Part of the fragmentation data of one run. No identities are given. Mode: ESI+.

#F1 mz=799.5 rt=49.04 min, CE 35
main peaks, 10-100%:
519.4, 521.3
other peaks, 0-10%:
522.3

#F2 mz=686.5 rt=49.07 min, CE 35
main peaks, 10-100%:
431.1, 667.7, 668.4
other peaks, 0-10%:
317.4, 333.3, 341.3, 343.0, 349.3, 356.6, 357.4, 404.5, 429.2, 430.1, 440.2, 464.3, 489.5, 519.4, 572.2, 587.5, 596.7, 611.7, 627.4

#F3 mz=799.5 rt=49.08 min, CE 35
main peaks, 10-100%:
519.4, 521.4

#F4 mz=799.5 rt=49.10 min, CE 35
main peaks, 10-100%:
519.4, 521.4

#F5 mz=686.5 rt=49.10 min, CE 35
main peaks, 10-100%:
431.2, 667.7, 668.4
other peaks, 0-10%:
295.4, 313.4, 318.5, 326.7, 341.3, 341.9, 343.0, 357.2, 429.1, 430.1, 489.5, 506.3, 537.5, 545.3, 588.5, 639.9, 640.5, 641.1, 643.2

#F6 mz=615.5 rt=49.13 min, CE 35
main peaks, 10-100%:
505.5, 523.4, 531.6, 541.5, 597.6
other peaks, 0-10%:
241.3, 317.4, 335.3, 337.3, 339.5, 343.5, 399.4, 403.5, 417.4, 489.6, 491.5, 503.5, 517.5, 545.6, 557.5, 559.5, 579.6

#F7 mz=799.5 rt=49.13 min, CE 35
main peaks, 10-100%:
519.4, 521.4

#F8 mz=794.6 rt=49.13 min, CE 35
main peaks, 10-100%:
333.2, 351.5, 489.3, 491.9, 517.1, 519.4, 539.8, 563.3, 569.5, 616.7, 654.4, 662.5, 665.3, 683.5, 689.6, 705.4, 710.8, 736.8, 739.4, 749.6, 750.6, 777.4

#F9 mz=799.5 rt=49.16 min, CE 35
main peaks, 10-100%:
519.4, 521.4
other peaks, 0-10%:
743.6

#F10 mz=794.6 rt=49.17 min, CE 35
main peaks, 10-100%:
293.0, 386.2, 475.5, 489.4, 500.2, 519.3, 534.5, 539.3, 555.7, 598.7, 616.6, 623.4, 654.4, 661.6, 736.5, 749.7, 750.4, 751.4, 752.3, 760.5, 777.0, 778.0

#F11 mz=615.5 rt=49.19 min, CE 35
main peaks, 10-100%:
505.6, 523.6, 541.6, 597.6
other peaks, 0-10%:
261.3, 317.3, 335.4, 337.3, 339.4, 385.5, 431.5, 475.6, 477.5, 489.5, 491.5, 503.6, 517.4, 519.6, 531.6, 545.6, 559.5, 579.6

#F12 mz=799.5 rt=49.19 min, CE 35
main peaks, 10-100%:
519.4, 521.4

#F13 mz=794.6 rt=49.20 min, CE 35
main peaks, 10-100%:
455.5, 491.6, 517.6, 519.4, 533.4, 539.5, 569.6, 615.4, 616.6, 635.4, 663.5, 683.4, 698.0, 736.5, 739.4, 749.7, 750.5, 751.6, 752.6, 767.7, 777.3, 778.1

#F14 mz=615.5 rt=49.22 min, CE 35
main peaks, 10-100%:
505.5, 523.6, 531.5, 541.5, 597.6
other peaks, 0-10%:
261.4, 317.4, 329.4, 335.4, 337.4, 339.4, 371.5, 475.5, 477.5, 489.6, 491.5, 503.6, 517.5, 545.5, 557.7, 559.6, 579.5

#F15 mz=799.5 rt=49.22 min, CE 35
main peaks, 10-100%:
519.4, 521.4
other peaks, 0-10%:
522.4

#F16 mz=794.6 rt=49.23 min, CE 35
main peaks, 10-100%:
379.2, 382.4, 455.4, 517.3, 519.6, 532.8, 539.5, 542.6, 551.4, 569.6, 607.8, 616.5, 634.9, 665.5, 682.4, 749.8, 760.5, 763.7, 767.9, 776.9, 777.5, 794.7

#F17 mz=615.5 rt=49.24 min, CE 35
main peaks, 10-100%:
505.5, 523.5, 541.6, 597.6
other peaks, 0-10%:
261.3, 307.3, 317.3, 335.4, 337.5, 339.4, 431.3, 475.4, 477.5, 489.5, 491.6, 503.5, 517.5, 519.6, 531.6, 545.5, 559.5, 579.7

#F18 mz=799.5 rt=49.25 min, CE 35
main peaks, 10-100%:
519.4, 521.4

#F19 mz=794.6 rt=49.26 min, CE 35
main peaks, 10-100%:
401.2, 515.6, 517.5, 519.5, 531.6, 565.8, 616.6, 623.3, 653.7, 654.5, 693.4, 708.7, 711.8, 733.9, 736.5, 739.6, 749.2, 750.0, 750.6, 760.3, 777.3, 778.0

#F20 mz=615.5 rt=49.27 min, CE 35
main peaks, 10-100%:
505.4, 523.5, 541.6, 597.5
other peaks, 0-10%:
261.4, 317.3, 333.5, 335.4, 337.4, 339.4, 403.4, 445.5, 477.5, 489.4, 491.5, 503.6, 517.6, 519.5, 531.4, 545.4, 559.6, 579.5

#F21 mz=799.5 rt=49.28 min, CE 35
main peaks, 10-100%:
519.4, 521.4

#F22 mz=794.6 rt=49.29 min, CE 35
main peaks, 10-100%:
389.5, 403.3, 499.4, 505.6, 517.4, 519.3, 523.2, 533.5, 535.7, 537.6, 563.8, 598.7, 605.6, 616.4, 707.5, 749.6, 750.7, 752.5, 760.8, 777.6
other peaks, 0-10%:
736.4, 759.7

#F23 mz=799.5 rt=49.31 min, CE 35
main peaks, 10-100%:
519.3, 521.4
other peaks, 0-10%:
522.5

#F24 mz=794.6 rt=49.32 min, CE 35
main peaks, 10-100%:
383.4, 479.1, 489.4, 490.6, 517.3, 519.5, 565.6, 573.3, 615.9, 616.6, 649.5, 697.7, 721.3, 735.7, 736.5, 737.5, 749.9, 750.8, 751.9, 759.4, 760.6, 777.6

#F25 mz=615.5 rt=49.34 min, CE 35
main peaks, 10-100%:
505.5, 523.5, 541.5, 597.6
other peaks, 0-10%:
261.3, 307.3, 317.4, 333.4, 335.3, 337.4, 339.4, 435.4, 477.5, 489.5, 491.5, 503.5, 517.4, 531.5, 545.5, 557.8, 559.5, 579.7

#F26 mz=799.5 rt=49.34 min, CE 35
main peaks, 10-100%:
519.4, 521.4

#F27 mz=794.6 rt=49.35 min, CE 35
main peaks, 10-100%:
297.0, 402.6, 517.2, 519.4, 569.7, 583.4, 598.7, 605.5, 615.6, 616.6, 623.8, 637.5, 647.4, 697.1, 698.0, 707.4, 749.5, 751.9, 759.4, 761.3, 763.6, 777.4

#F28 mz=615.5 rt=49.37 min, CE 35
main peaks, 10-100%:
505.6, 523.5, 541.5, 597.5
other peaks, 0-10%:
317.3, 335.3, 337.4, 339.4, 351.4, 403.5, 435.4, 449.4, 477.5, 489.6, 491.4, 503.4, 517.5, 531.5, 545.5, 557.6, 559.6, 579.6

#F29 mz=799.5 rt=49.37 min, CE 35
main peaks, 10-100%:
519.4, 521.4

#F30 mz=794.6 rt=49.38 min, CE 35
main peaks, 10-100%:
241.2, 305.3, 338.4, 341.2, 401.4, 464.3, 517.4, 518.6, 519.5, 521.8, 569.5, 603.6, 613.5, 616.6, 639.4, 665.5, 723.8, 736.6, 737.4, 749.7, 752.7, 777.6

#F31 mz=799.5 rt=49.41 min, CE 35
main peaks, 10-100%:
519.4, 521.4

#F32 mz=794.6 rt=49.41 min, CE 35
main peaks, 10-100%:
355.3, 411.3, 453.3, 483.6, 517.4, 519.4, 563.6, 598.7, 611.6, 616.6, 621.4, 630.7, 652.4, 653.9, 663.8, 679.4, 681.9, 697.8, 736.4, 749.5, 760.7, 777.5

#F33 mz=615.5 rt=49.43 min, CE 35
main peaks, 10-100%:
505.6, 523.6, 541.5, 597.6
other peaks, 0-10%:
261.3, 315.5, 335.3, 337.4, 339.4, 357.6, 385.5, 425.5, 475.5, 477.4, 489.5, 491.5, 503.5, 517.5, 531.6, 545.5, 559.5, 579.5

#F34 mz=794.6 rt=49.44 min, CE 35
main peaks, 10-100%:
309.3, 362.4, 389.6, 418.9, 493.4, 517.4, 519.3, 535.5, 565.2, 569.7, 596.2, 607.6, 615.3, 616.5, 627.6, 654.5, 695.1, 697.5, 749.7, 751.4, 760.0, 777.3

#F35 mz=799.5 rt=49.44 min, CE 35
main peaks, 10-100%:
519.4, 521.4

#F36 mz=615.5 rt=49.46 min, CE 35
main peaks, 10-100%:
505.5, 523.5, 541.6, 597.5
other peaks, 0-10%:
261.3, 317.5, 335.4, 337.5, 339.4, 407.5, 431.4, 435.5, 477.5, 489.5, 491.5, 503.4, 517.4, 531.6, 545.6, 557.7, 559.5, 579.6

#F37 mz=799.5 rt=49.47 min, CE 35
main peaks, 10-100%:
519.4, 521.4

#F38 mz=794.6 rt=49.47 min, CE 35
main peaks, 10-100%:
320.2, 405.4, 451.5, 463.7, 517.3, 518.4, 519.6, 577.4, 616.0, 616.6, 683.8, 697.2, 697.8, 707.7, 709.6, 735.4, 736.6, 749.4, 750.1, 750.7, 777.0, 777.8

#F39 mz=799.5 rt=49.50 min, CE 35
main peaks, 10-100%:
519.4, 521.4

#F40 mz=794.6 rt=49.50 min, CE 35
main peaks, 10-100%:
435.7, 476.4, 493.2, 517.2, 519.4, 551.2, 569.9, 583.3, 609.5, 615.7, 616.6, 623.8, 628.5, 649.5, 652.9, 663.5, 707.5, 736.3, 749.6, 750.7, 759.6, 777.6

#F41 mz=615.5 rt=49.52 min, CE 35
main peaks, 10-100%:
505.5, 523.5, 541.6, 597.6
other peaks, 0-10%:
241.3, 317.4, 335.4, 337.5, 339.5, 429.5, 461.5, 475.5, 477.4, 489.4, 491.6, 503.4, 517.6, 531.5, 545.5, 557.6, 559.7, 579.6

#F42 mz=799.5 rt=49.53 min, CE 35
main peaks, 10-100%:
519.4, 521.4

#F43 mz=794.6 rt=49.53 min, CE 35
main peaks, 10-100%:
377.4, 454.3, 493.3, 517.3, 519.5, 535.0, 569.5, 607.4, 615.7, 616.6, 631.6, 663.8, 683.8, 693.7, 695.9, 697.7, 705.7, 736.0, 749.5, 750.6, 752.7, 777.7

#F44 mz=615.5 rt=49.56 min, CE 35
main peaks, 10-100%:
505.5, 523.5, 541.5, 597.6
other peaks, 0-10%:
261.4, 317.4, 335.4, 337.4, 339.5, 351.3, 399.5, 475.4, 477.4, 489.4, 491.5, 503.6, 517.6, 531.6, 545.6, 557.6, 559.6, 579.5

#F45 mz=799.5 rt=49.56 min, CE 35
main peaks, 10-100%:
519.4, 521.4

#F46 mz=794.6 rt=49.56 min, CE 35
main peaks, 10-100%:
373.5, 460.8, 517.6, 519.3, 521.3, 523.5, 605.4, 608.1, 616.7, 647.6, 663.4, 665.9, 697.6, 709.6, 735.4, 736.4, 749.8, 760.6, 775.6, 776.6, 777.6, 778.8

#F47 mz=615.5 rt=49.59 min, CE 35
main peaks, 10-100%:
523.6, 541.5, 597.5
other peaks, 0-10%:
261.3, 307.5, 317.3, 335.3, 337.4, 431.5, 449.4, 475.5, 477.5, 489.5, 491.5, 503.5, 505.6, 517.5, 531.5, 545.4, 557.6, 559.6, 579.6

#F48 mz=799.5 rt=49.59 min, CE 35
main peaks, 10-100%:
519.4, 521.4

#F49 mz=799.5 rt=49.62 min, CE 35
main peaks, 10-100%:
519.4, 521.4

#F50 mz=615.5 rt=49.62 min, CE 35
main peaks, 10-100%:
505.5, 523.5, 541.6, 597.6
other peaks, 0-10%:
317.5, 333.2, 335.4, 337.5, 389.4, 421.5, 463.4, 475.4, 477.3, 489.5, 491.4, 503.5, 517.6, 531.6, 545.5, 557.7, 559.7, 579.6

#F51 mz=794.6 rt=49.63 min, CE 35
main peaks, 10-100%:
293.0, 363.2, 469.4, 477.5, 497.5, 505.0, 517.4, 533.3, 542.6, 598.6, 605.6, 616.3, 654.6, 663.6, 695.3, 697.6, 735.3, 736.6, 749.7, 751.7, 777.6, 786.3

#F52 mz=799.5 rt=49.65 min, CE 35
main peaks, 10-100%:
519.4, 521.4

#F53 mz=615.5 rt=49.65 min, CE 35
main peaks, 10-100%:
505.4, 523.7, 541.6, 597.5
other peaks, 0-10%:
261.3, 307.4, 317.4, 333.4, 335.4, 337.4, 339.5, 429.5, 489.6, 491.4, 503.6, 517.4, 531.4, 545.5, 557.6, 559.6, 561.5, 579.5

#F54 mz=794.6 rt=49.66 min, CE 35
main peaks, 10-100%:
331.0, 507.5, 517.5, 519.5, 529.5, 539.5, 569.5, 576.7, 598.6, 615.7, 616.6, 637.6, 653.8, 663.3, 679.7, 703.5, 736.0, 750.9, 753.2, 772.9, 777.4, 778.3

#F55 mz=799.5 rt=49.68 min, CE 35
main peaks, 10-100%:
519.4, 521.4

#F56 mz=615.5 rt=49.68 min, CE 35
main peaks, 10-100%:
505.5, 523.5, 541.5, 597.6
other peaks, 0-10%:
259.4, 261.3, 333.3, 335.3, 337.5, 371.5, 375.4, 411.6, 429.5, 461.5, 489.5, 491.5, 503.5, 517.5, 531.5, 545.5, 557.6, 559.6

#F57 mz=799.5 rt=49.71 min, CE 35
main peaks, 10-100%:
519.4, 521.4

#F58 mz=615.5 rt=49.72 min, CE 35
main peaks, 10-100%:
505.5, 523.5, 541.5, 597.5
other peaks, 0-10%:
261.3, 287.3, 307.5, 335.5, 337.4, 339.4, 463.5, 485.5, 489.6, 491.6, 503.6, 517.5, 531.6, 545.4, 557.6, 559.5, 579.6, 596.9

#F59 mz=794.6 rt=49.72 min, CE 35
main peaks, 10-100%:
255.3, 335.6, 384.4, 411.6, 517.3, 519.4, 531.3, 569.3, 607.6, 616.5, 623.5, 637.1, 643.2, 721.3, 735.7, 736.6, 749.6, 750.6, 751.5, 752.5, 777.5, 778.3

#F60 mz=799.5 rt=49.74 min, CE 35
main peaks, 10-100%:
519.4, 521.4

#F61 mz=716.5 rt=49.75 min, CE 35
main peaks, 10-100%:
575.5

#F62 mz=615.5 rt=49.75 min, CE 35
main peaks, 10-100%:
505.5, 523.5, 541.5, 597.5
other peaks, 0-10%:
259.3, 261.3, 307.4, 317.4, 335.3, 337.5, 339.3, 417.5, 475.5, 489.4, 491.4, 503.5, 517.6, 531.6, 545.7, 557.6, 559.5, 579.5

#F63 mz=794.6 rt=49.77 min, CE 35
main peaks, 10-100%:
362.9, 432.5, 499.5, 517.4, 597.7, 615.6, 653.6, 663.1, 734.6, 735.3, 748.5, 749.8, 759.4
other peaks, 0-10%:
291.1, 361.4, 408.8, 452.6, 523.3, 548.4, 626.8, 632.7, 736.0

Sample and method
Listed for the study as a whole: Medicago truncatula, blank sample
Acquired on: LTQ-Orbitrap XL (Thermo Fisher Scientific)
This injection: tissue: shoot; cultivar: Jemalong A17; organism: Medicago truncatula; treatment: 34S-labeled
Dataset: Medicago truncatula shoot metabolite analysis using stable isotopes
